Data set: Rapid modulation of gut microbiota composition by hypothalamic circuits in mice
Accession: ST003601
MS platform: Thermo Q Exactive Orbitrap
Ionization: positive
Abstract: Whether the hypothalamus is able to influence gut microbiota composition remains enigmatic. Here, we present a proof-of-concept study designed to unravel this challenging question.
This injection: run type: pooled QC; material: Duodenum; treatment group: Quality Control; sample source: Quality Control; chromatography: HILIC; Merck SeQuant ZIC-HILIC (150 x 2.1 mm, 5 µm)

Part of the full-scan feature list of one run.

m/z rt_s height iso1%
184.072 536 6.3e5 -
176.128 536 6.1e5 -
346.197 536 5.6e5 -
114.055 536 5.0e5 -
352.186 536 4.8e5 -
186.112 536 4.8e5 -
635.339 536 4.1e5 -
475.276 536 1.1e5 -
185.128 536 1.0e5 -
223.108 539 6.1e5 -
433.265 539 5.0e5 -
659.339 539 4.2e5 -
171.149 539 4.1e5 -
366.202 539 3.9e5 -
96.057 539 8.6e4 -
85.061 539 6.3e4 -
267.134 542 1.4e6 -
162.076 542 1.2e6 -
83.058 542 7.5e5 -
350.174 542 4.6e5 -
113.071 542 3.1e5 -
131.082 542 3.0e5 -
175.144 542 1.8e5 -
822.402 542 1.4e5 -
229.154 546 1.9e6 -
154.097 546 9.4e5 -
286.176 546 5.4e5 15
486.291 546 4.1e5 -
219.134 546 3.4e5 -
168.077 546 1.6e5 -
143.081 546 1.5e5 -
377.324 546 8.5e4 -
171.076 546 8.0e4 -
179.064 546 7.6e4 -
138.049 549 1.9e6 -
172.097 549 1.7e6 -
158.068 549 1.5e6 -
468.308 549 1.3e6 -
104.053 549 1.3e6 -
155.069 549 1.2e6 -
151.058 549 1.2e6 -
630.308 549 1.0e6 -
147.076 549 5.9e5 -
102.055 549 5.3e5 -
297.144 549 4.5e5 -
344.163 549 1.3e5 -
114.091 552 1.5e6 6
145.133 552 1.2e6 -
202.118 552 1.1e6 -
121.099 552 7.3e5 -
187.108 552 4.5e5 -
136.087 552 2.3e5 -
444.281 552 1.5e5 -
140.082 552 1.3e5 -
344.227 552 1.1e5 -
318.148 552 9.6e4 -
84.044 552 8.5e4 -
358.196 552 8.2e4 -
292.132 552 6.4e4 -
162.103 555 1.9e6 -
318.202 555 9.6e5 13
124.100 555 5.9e5 -
103.095 555 5.7e5 -
161.092 555 3.3e5 -
281.149 555 3.1e5 -
430.265 555 2.4e5 -
363.168 555 2.1e5 -
401.239 555 1.9e5 -
91.058 555 7.3e4 -
177.043 558 1.3e6 -
179.040 558 1.2e6 -
86.096 558 9.8e5 -
83.058 558 7.8e5 -
83.063 558 7.0e5 -
60.081 558 5.8e5 -
304.186 558 5.5e5 -
144.065 558 4.2e5 -
243.134 558 2.9e5 -
403.197 558 1.7e5 -
717.334 558 1.6e5 -
129.105 558 1.5e5 -
116.082 558 1.3e5 -
599.389 558 1.3e5 -
83.066 558 1.0e5 -
372.310 558 1.0e5 -
195.088 558 9.9e4 -
155.081 558 9.3e4 -
721.053 558 7.1e4 -
140.070 558 6.8e4 -
105.090 562 1.6e5 -
147.089 562 1.4e5 -
174.128 562 6.4e4 -
713.066 565 1.4e6 -
711.069 565 1.1e6 -
715.064 565 9.4e5 -
167.048 565 6.9e5 -
717.061 565 6.0e5 -
709.072 565 5.4e5 -
338.050 565 4.8e5 -
88.064 565 4.2e5 -
434.206 565 4.0e5 -
181.038 565 3.8e5 -
71.037 565 2.7e5 -
213.123 565 8.6e4 -
375.223 568 1.9e6 16
340.047 568 4.4e5 -
336.053 568 2.7e5 -
553.059 568 9.0e4 -
334.186 571 1.6e6 17
456.281 571 9.3e5 -
377.184 571 7.3e5 -
332.181 571 6.3e5 -
117.102 571 3.4e5 -
461.260 571 2.7e5 -
346.197 571 2.0e5 -
391.198 571 1.8e5 -
81.042 571 1.2e5 -
160.097 571 1.2e5 -
295.128 575 8.1e5 -
74.096 575 7.8e5 -
423.260 575 5.9e5 23
397.244 575 5.1e5 -
118.077 575 3.9e5 -
132.077 575 2.5e5 -
190.107 575 2.0e5 -
322.142 575 2.0e5 -
477.281 575 1.7e5 -
354.336 575 1.4e5 -
125.071 575 1.4e5 -
128.082 575 1.4e5 -
378.166 575 1.3e5 -
172.956 575 1.3e5 -
527.318 575 1.3e5 -
142.086 575 1.2e5 -
87.044 575 9.8e4 -
92.037 575 6.7e4 -
73.084 578 2.0e6 -
387.223 578 1.9e6 17
247.128 578 1.0e6 -
159.113 578 9.0e5 -
136.043 578 8.8e5 -
758.569 578 7.9e5 58
123.103 578 6.9e5 -
215.139 578 6.1e5 18
357.213 578 6.1e5 20
786.600 578 5.6e5 49
286.176 578 5.3e5 -
416.250 578 5.3e5 -
330.202 578 5.2e5 -
318.165 578 4.8e5 -
446.260 578 4.2e5 -
292.132 578 4.0e5 -
403.218 578 3.6e5 -
462.236 578 3.4e5 -
430.265 578 3.4e5 -
382.197 578 3.0e5 -
96.081 578 2.5e5 -
447.224 578 2.2e5 -
782.568 578 2.1e5 58
383.228 578 1.9e5 -
784.579 578 1.8e5 -
173.092 578 1.7e5 -
488.270 578 1.3e5 -
474.291 578 1.3e5 -
110.060 578 1.3e5 -
110.054 578 1.3e5 -
217.118 578 1.2e5 -
294.180 578 1.2e5 -
513.302 578 1.1e5 -
184.985 578 1.1e5 -
324.289 578 9.6e4 -
197.001 578 9.3e4 -
613.355 578 9.1e4 -
106.069 578 8.4e4 -
171.113 578 8.2e4 -
182.030 578 7.6e4 -
89.071 578 7.5e4 -
359.228 581 1.4e6 -
304.186 581 7.6e5 -
182.985 581 6.8e5 -
83.058 581 5.9e5 -
118.122 581 5.7e5 -
83.058 581 5.6e5 -
405.234 581 5.3e5 -
520.276 581 5.1e5 -
431.249 581 4.5e5 -
376.186 581 4.4e5 -
644.360 581 4.3e5 -
83.040 581 2.7e5 -
703.319 581 2.6e5 -
460.276 581 2.4e5 -
201.123 581 2.2e5 -
217.154 581 2.1e5 -
141.102 581 2.0e5 -
401.239 581 2.0e5 -
180.102 581 1.8e5 -
150.112 581 1.8e5 -
166.080 581 1.6e5 -
81.047 581 1.5e5 -
474.255 581 1.3e5 -
810.597 581 1.1e5 -
502.497 581 1.0e5 -
441.215 581 9.7e4 -
84.066 581 9.6e4 -
186.112 581 8.8e4 -
380.181 581 8.5e4 -
485.358 581 7.7e4 -
152.058 581 6.8e4 -
208.119 581 5.9e4 -
81.065 581 5.4e4 -
272.160 584 9.7e5 -
336.158 584 8.3e5 -
472.276 584 7.0e5 -
79.029 584 6.9e5 -
361.208 584 4.9e5 -
458.261 584 3.7e5 -
488.249 584 3.5e5 -
243.182 584 3.4e5 -
243.134 584 3.2e5 -
242.149 584 3.1e5 -
490.287 584 2.8e5 -
187.108 584 2.6e5 -
486.291 584 2.3e5 -
83.065 584 1.7e5 -
338.170 584 1.5e5 -
192.101 584 1.3e5 -
492.245 584 1.3e5 -
205.126 584 1.0e5 -
106.052 584 1.0e5 -
126.066 584 9.3e4 -
70.065 584 9.2e4 -
448.221 584 8.9e4 -
330.279 584 7.9e4 -
151.097 584 7.0e4 -
169.097 584 6.7e4 -
81.025 584 6.1e4 -
86.096 588 1.9e6 -
279.134 588 1.8e6 15
74.096 588 1.1e6 -
148.060 588 8.6e5 -
334.197 588 4.1e5 -
132.097 588 3.6e5 -
111.055 588 3.4e5 -
88.039 588 2.8e5 -
212.103 588 2.4e5 -
116.107 588 2.4e5 -
116.082 588 2.2e5 -
348.158 588 1.8e5 -
409.244 588 1.6e5 -
173.128 588 1.4e5 -
401.275 588 1.3e5 -
174.112 588 1.3e5 -
487.286 588 1.1e5 -
186.149 588 9.9e4 -
172.133 588 7.4e4 -
153.066 588 7.2e4 -
152.082 588 7.0e4 -
203.139 591 1.8e6 7
290.171 591 1.6e6 10
294.144 591 1.5e6 -
343.197 591 7.2e5 14
331.197 591 6.9e5 15
198.097 591 4.7e5 -
447.244 591 4.1e5 -
306.144 591 2.8e5 -
139.050 591 2.3e5 -
531.312 591 2.0e5 -
296.132 591 1.5e5 -
389.202 591 1.3e5 -
454.266 591 1.3e5 -
332.170 591 1.2e5 -
274.022 591 1.0e5 -
132.142 591 1.0e5 -
310.310 591 9.7e4 -
245.160 594 1.9e6 -
191.105 594 1.6e6 -
324.155 594 1.0e6 -
144.982 594 8.2e5 -
121.065 594 7.2e5 -
419.250 594 3.2e5 -
428.249 594 1.8e5 -
407.194 594 1.7e5 -
344.181 594 1.6e5 -
555.313 594 1.2e5 -
118.119 597 1.6e6 -
118.066 597 8.1e5 -
388.218 597 4.8e5 -
67.029 600 1.3e5 -
140.068 603 1.9e6 -
253.118 603 1.1e6 -
156.042 603 8.8e5 -
231.145 603 8.8e5 -
92.002 603 3.0e5 -
192.102 603 2.5e5 -
502.287 603 1.5e5 -
118.097 607 1.4e6 -
146.980 607 4.2e5 -
306.279 607 3.2e5 -
117.068 610 1.9e6 -
317.182 610 1.8e6 -
152.070 610 1.1e6 -
280.129 610 5.0e5 -
302.171 610 4.3e5 -
233.149 610 4.0e5 -
402.234 610 2.5e5 -
391.218 610 2.4e5 -
195.123 610 1.7e5 -
143.081 613 5.2e5 -
116.079 613 3.7e5 -
787.602 613 1.2e5 -
76.076 616 1.8e6 -
246.144 616 1.5e6 -
407.159 616 7.0e5 -
117.068 616 6.4e5 -
161.092 616 4.6e5 -
347.192 616 3.7e5 -
116.038 616 3.2e5 -
160.133 616 1.9e5 -
141.102 616 1.2e5 -
383.228 616 1.1e5 -
141.066 619 6.8e5 -
62.060 619 6.5e5 -
515.282 619 5.2e5 27
81.047 619 1.7e5 -
387.260 619 1.6e5 -
128.070 622 1.8e6 -
79.990 622 1.4e6 -
219.134 622 1.0e6 -
196.097 622 7.8e5 -
334.139 622 7.6e5 -
79.029 622 7.5e5 -
67.042 622 7.4e5 -
309.137 622 6.9e5 -
104.074 622 6.0e5 -
446.224 622 5.4e5 -
247.128 622 5.1e5 -
318.165 622 3.9e5 -
373.207 622 3.6e5 -
243.183 622 3.5e5 -
377.202 622 3.1e5 -
108.057 622 2.5e5 -
274.022 622 2.2e5 -
81.042 622 1.8e5 -
521.512 622 1.7e5 -
136.042 622 1.4e5 -
61.029 622 1.3e5 -
105.070 622 1.1e5 -
81.064 622 7.1e4 -
425.337 622 7.0e4 -
64.016 626 1.5e6 -
105.042 626 9.8e5 -
122.027 626 8.7e5 -
111.044 626 8.4e5 -
94.053 626 6.1e5 -
106.086 626 5.5e5 -
320.181 626 4.8e5 -
88.076 626 4.8e5 -
76.039 626 4.7e5 -
234.149 626 4.7e5 -
123.097 626 4.5e5 -
142.086 626 4.4e5 -
162.098 626 4.4e5 -
204.134 626 3.5e5 -
120.056 626 3.1e5 -
87.100 626 3.0e5 -
184.133 626 2.4e5 -
114.055 626 2.4e5 -
129.102 626 2.4e5 -
113.071 626 2.3e5 -
290.160 626 2.0e5 -
218.121 626 1.8e5 -
128.107 626 1.3e5 -
208.119 626 1.2e5 -
102.066 626 1.1e5 -
131.090 626 1.1e5 -
205.101 626 9.3e4 -
74.096 629 1.6e6 4
132.096 629 1.1e6 -
357.249 629 1.0e6 -
132.106 629 1.0e6 -
103.039 629 9.8e5 -
219.080 629 8.6e5 -
152.054 629 8.0e5 -
92.110 629 5.3e5 -
200.164 629 5.3e5 -
88.112 629 4.9e5 -
132.062 629 4.0e5 -
186.149 629 3.8e5 -
172.133 629 3.4e5 -
60.081 629 3.3e5 -
357.213 629 3.1e5 -
616.329 629 2.9e5 -
213.123 629 2.7e5 -
142.123 629 2.5e5 -
83.081 629 2.5e5 -
81.986 629 2.4e5 -
194.117 629 2.3e5 -
216.123 629 2.3e5 -
156.102 629 2.1e5 -
291.174 629 1.7e5 -
